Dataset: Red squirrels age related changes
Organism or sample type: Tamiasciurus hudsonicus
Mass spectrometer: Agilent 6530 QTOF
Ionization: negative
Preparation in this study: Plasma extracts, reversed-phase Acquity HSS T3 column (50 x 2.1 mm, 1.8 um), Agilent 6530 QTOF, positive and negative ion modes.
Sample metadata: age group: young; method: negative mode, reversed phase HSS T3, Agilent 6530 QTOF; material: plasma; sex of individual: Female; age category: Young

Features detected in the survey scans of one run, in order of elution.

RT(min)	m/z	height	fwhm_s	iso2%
0.41	164.930	1.7e3	16	-
0.50	195.810	1.5e3	3	-
0.50	259.816	1.4e3	4	-
0.51	148.949	3.2e3	3	-
0.51	150.947	1.8e3	2	-
0.52	226.966	5.9e3	3	-
0.52	104.954	2.4e3	3	-
0.52	216.934	2.1e3	3	-
0.52	227.966	1.3e3	3	-
0.52	228.962	1.3e3	3	-
0.53	102.957	6.0e3	2	-
0.53	294.953	4.4e3	3	-
0.53	199.069	2.3e3	5	-
0.53	213.085	1.9e3	4	-
0.53	394.890	1.5e3	2	-
0.54	674.983	3.2e3	3	-
0.55	400.910	6.2e3	3	-
0.55	332.922	4.7e3	3	-
0.56	128.960	1.5e3	2	-
0.58	532.721	6.8e3	2	-
0.58	474.761	6.3e3	2	-
0.58	470.766	6.3e3	2	-
0.58	600.708	6.2e3	2	-
0.58	412.808	6.2e3	2	-
0.58	530.722	6.2e3	2	-
0.58	416.802	3.5e3	2	-
0.59	590.676	6.5e3	2	-
0.59	348.815	6.4e3	2	-
0.59	404.776	6.0e3	2	-
0.59	162.913	5.5e3	3	-
0.59	222.869	4.3e3	2	-
0.60	452.708	6.5e3	3	-
0.60	394.747	5.2e3	3	-
0.60	512.663	5.0e3	3	-
0.60	396.745	4.5e3	3	-
0.60	838.483	2.0e3	3	-
0.62	96.922	6.9e3	6	-
0.62	284.776	4.2e3	3	-
0.62	286.772	3.8e3	3	-
0.62	274.792	1.9e3	3	-
0.64	214.837	3.4e3	5	-
0.65	108.864	1.7e3	3	-
0.65	110.862	1.3e3	3	-
0.65	869.523	1.1e3	3	-
0.66	212.020	2.1e3	5	-
0.68	190.973	6.8e3	3	-
0.68	115.004	6.7e3	2	-
0.68	129.020	6.3e3	3	-
0.68	214.066	5.2e3	2	-
0.68	345.997	4.8e3	2	-
0.68	209.067	4.7e3	2	-
0.68	159.077	4.7e3	2	-
0.68	403.956	4.4e3	2	-
0.68	161.009	4.4e3	3	-
0.68	300.041	4.1e3	3	-
0.68	353.155	4.0e3	2	-
0.68	288.039	3.9e3	2	-
0.68	269.056	3.7e3	3	-
0.68	169.012	2.9e3	3	-
0.68	231.050	2.6e3	3	-
0.68	493.003	2.5e3	2	-
0.68	212.954	2.5e3	3	-
0.68	169.058	2.1e3	2	-
0.68	347.077	2.1e3	2	-
0.68	519.873	2.0e3	2	-
0.68	427.067	2.0e3	2	-
0.68	273.072	1.9e3	5	-
0.68	220.933	1.8e3	4	-
0.68	381.110	1.7e3	3	-
0.68	958.973	1.6e3	8	-
0.68	183.992	1.6e3	3	-
0.68	213.005	1.6e3	3	-
0.68	164.975	1.5e3	3	-
0.68	178.058	1.4e3	3	-
0.68	143.034	1.4e3	4	-
0.68	550.961	1.3e3	3	-
0.68	322.015	1.2e3	2	-
0.69	285.083	6.7e3	3	-
0.69	324.093	5.8e3	3	-
0.69	126.020	4.4e3	4	-
0.69	162.977	4.0e3	4	-
0.69	114.022	3.1e3	3	-
0.69	461.914	2.9e3	3	-
0.69	155.010	2.6e3	4	-
0.69	193.815	2.5e3	7	-
0.69	201.990	2.0e3	6	-
0.69	154.013	1.5e3	3	-
0.69	99.010	1.4e3	3	-
0.69	227.065	1.3e3	3	-
0.70	160.062	6.1e3	3	-
0.70	84.010	5.4e3	3	-
0.70	201.802	5.0e3	7	-
0.70	324.763	2.9e3	5	-
0.70	205.069	2.0e3	6	-
0.70	110.899	1.2e3	5	-
0.70	152.046	1.2e3	3	-
0.71	140.996	5.7e3	3	-
0.71	326.760	5.3e3	5	-
0.71	328.757	4.0e3	5	-
0.71	272.796	3.2e3	5	-
